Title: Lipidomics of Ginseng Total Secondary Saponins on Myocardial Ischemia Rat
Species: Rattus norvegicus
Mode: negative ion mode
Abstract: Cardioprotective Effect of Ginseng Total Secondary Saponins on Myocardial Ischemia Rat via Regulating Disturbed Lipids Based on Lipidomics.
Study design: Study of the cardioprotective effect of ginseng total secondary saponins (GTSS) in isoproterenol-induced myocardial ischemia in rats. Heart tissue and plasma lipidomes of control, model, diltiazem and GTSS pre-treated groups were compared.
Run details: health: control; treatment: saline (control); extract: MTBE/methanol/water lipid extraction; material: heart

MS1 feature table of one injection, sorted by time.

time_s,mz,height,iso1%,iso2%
797,872.562,2.5e3,-,-
798,874.665,9.5e3,49,-
798,889.616,5.9e3,-,-
798,858.644,4.2e3,-,-
798,831.367,1.7e3,-,-
799,915.619,1.2e4,59,-
799,870.668,8.5e3,54,-
799,833.642,7.0e3,-,-
799,449.823,5.0e3,-,-
799,983.605,4.3e3,-,-
800,941.635,7.6e3,-,-
800,428.842,5.9e3,-,-
800,894.623,5.0e3,-,-
800,857.712,4.8e3,60,-
800,747.573,4.4e3,-,-
800,916.639,3.9e3,-,-
800,857.570,3.1e3,-,-
800,858.575,3.0e3,-,-
800,857.757,2.6e3,-,-
800,857.813,2.4e3,-,-
800,857.520,2.1e3,-,-
801,797.654,5.4e3,-,-
801,739.511,3.4e3,-,-
801,770.570,2.6e3,-,-
801,858.554,2.0e3,-,-
801,857.446,1.8e3,-,-
802,861.669,1.3e4,-,-
802,993.649,1.2e4,62,-
802,860.615,8.3e3,-,-
802,849.637,3.7e3,76,-
802,899.579,2.6e3,-,-
802,793.559,2.1e3,-,-
803,680.574,1.1e4,-,-
803,644.598,9.7e3,-,-
803,840.572,4.2e3,-,-
803,854.670,3.9e3,-,-
803,865.486,1.5e3,-,-
804,694.598,8.0e3,-,-
804,1036.752,6.3e3,-,-
804,828.656,6.2e3,-,-
804,743.607,6.1e3,-,-
804,738.507,5.6e3,-,-
804,715.510,3.3e3,-,-
804,804.631,2.8e3,-,-
805,1072.713,1.1e4,-,-
805,958.720,7.0e3,57,-
805,866.588,5.1e3,-,-
805,769.622,4.8e3,-,-
805,924.668,4.2e3,-,-
805,764.523,3.0e3,-,-
805,874.649,2.8e3,-,-
805,744.542,2.4e3,-,-
805,832.635,2.3e3,-,-
806,833.678,6.5e3,63,-
806,860.695,4.1e3,-,-
806,768.544,3.3e3,-,-
807,640.587,4.6e3,-,-
807,940.644,3.5e3,-,-
807,923.581,2.8e3,-,-
807,858.657,2.8e3,-,-
807,851.563,2.7e3,-,-
808,877.700,1.2e4,40,-
808,939.677,7.3e3,70,-
808,710.629,5.9e3,-,-
808,875.596,5.2e3,-,-
808,735.557,3.2e3,-,-
808,885.464,2.8e3,-,-
808,846.707,2.2e3,-,-
809,749.587,9.9e3,-,-
809,903.632,9.5e3,45,-
809,785.653,9.4e3,42,-
809,1049.637,8.9e3,53,-
809,900.667,8.7e3,51,-
809,997.622,6.2e3,43,-
809,846.715,3.8e3,-,-
809,846.646,3.7e3,-,-
809,423.344,2.9e3,-,-
809,846.732,2.8e3,-,-
809,845.467,2.1e3,116,-
809,664.625,1.5e3,-,-
809,845.329,1.2e3,161,-
811,858.621,1.2e4,-,-
811,930.654,5.7e3,-,-
811,898.577,5.3e3,-,-
811,846.852,1.3e3,-,-
812,836.616,9.8e3,52,-
812,684.613,9.1e3,-,-
812,606.582,8.8e3,-,-
812,642.559,6.9e3,-,-
812,720.575,6.5e3,-,-
812,763.510,3.2e3,-,-
813,682.598,1.1e4,-,-
813,779.597,5.9e3,-,-
813,636.593,5.6e3,-,-
813,669.547,4.6e3,-,-
813,872.563,2.3e3,-,-
813,705.510,2.2e3,-,-
814,662.608,7.6e3,-,-
814,670.572,5.7e3,-,-
814,842.671,5.4e3,-,-
814,684.545,3.4e3,-,-
814,705.603,2.6e3,-,-
814,861.548,1.6e3,-,-
815,972.735,9.8e3,57,-
815,888.668,9.3e3,68,-
815,938.684,9.0e3,41,-
815,862.651,8.0e3,44,-
815,710.561,7.7e3,-,-
815,737.573,6.6e3,-,-
815,1008.711,5.7e3,-,-
815,757.622,5.1e3,-,-
815,828.576,4.9e3,-,-
815,870.546,3.2e3,-,-
815,786.600,2.5e3,-,-
815,788.522,2.0e3,-,-
816,812.616,5.7e3,-,-
816,762.515,2.8e3,-,-
817,939.641,4.8e3,-,-
817,940.700,3.7e3,-,-
818,872.681,7.3e3,82,-
818,1191.774,3.2e3,-,-
819,917.649,1.1e4,53,25
819,1011.639,8.1e3,46,-
819,949.671,6.6e3,57,-
819,876.648,5.5e3,35,-
819,677.496,4.6e3,41,-
819,982.674,3.2e3,-,-
819,859.390,2.7e3,112,-
819,860.086,1.4e3,103,-
819,860.047,1.3e3,-,-
819,859.283,1.2e3,-,-
820,1063.653,9.7e3,49,-
820,463.839,8.9e3,43,-
820,898.701,8.7e3,51,-
820,944.672,5.3e3,76,-
820,692.585,4.7e3,-,-
820,860.821,4.0e3,-,-
820,953.692,3.9e3,-,-
820,985.636,3.6e3,-,-
820,860.802,3.1e3,-,-
820,966.690,3.1e3,-,-
820,859.415,2.7e3,71,-
820,859.379,2.5e3,111,-
820,860.010,2.3e3,-,-
820,859.950,2.0e3,98,-
820,859.402,2.0e3,152,-
820,859.973,2.0e3,-,-
820,860.232,2.0e3,111,-
820,860.025,1.9e3,-,-
820,859.227,1.3e3,-,-
821,698.630,5.2e3,-,-
821,918.620,3.0e3,-,-
821,859.437,2.5e3,247,-
821,859.937,2.4e3,84,-
821,790.581,1.8e3,-,-
821,859.367,1.7e3,165,-
822,710.630,7.0e3,51,-
822,692.642,3.0e3,-,-
822,692.525,1.5e3,-,-
822,463.846,1.1e3,-,-
823,1032.757,9.7e3,52,-
823,856.688,9.3e3,61,-
823,696.614,8.6e3,-,-
823,1007.733,8.6e3,77,-
823,927.650,2.5e3,82,-
824,718.635,1.2e4,52,-
824,684.588,1.0e4,38,-
824,1189.761,1.0e4,54,-
824,647.617,7.6e3,-,-
824,736.646,6.9e3,48,-
824,868.605,4.6e3,-,-
824,700.605,4.1e3,-,-
824,894.620,3.5e3,-,-
824,705.596,1.9e3,-,-
824,693.543,1.2e3,-,-
825,826.634,1.2e4,49,-
825,771.638,8.9e3,43,-
825,746.610,2.2e3,-,-
825,832.594,1.9e3,-,-
827,902.686,3.1e3,-,-
827,876.665,2.6e3,-,-
828,832.609,5.2e3,-,-
828,1026.753,2.1e3,-,-
828,967.665,1.8e3,-,-
828,967.703,1.7e3,-,-
829,861.712,5.8e3,67,-
829,826.539,1.6e3,-,-
830,1009.683,7.2e3,58,-
830,863.678,3.1e3,-,-
831,779.598,1.2e4,51,-
831,436.853,4.4e3,46,-
831,1077.671,3.0e3,-,-
831,905.578,2.2e3,-,-
832,712.646,8.9e3,46,-
832,717.476,1.4e3,-,-
833,706.616,9.2e3,54,-
833,724.646,5.5e3,-,-
833,664.625,3.7e3,-,-
833,876.717,3.5e3,-,-
833,723.625,3.4e3,-,-
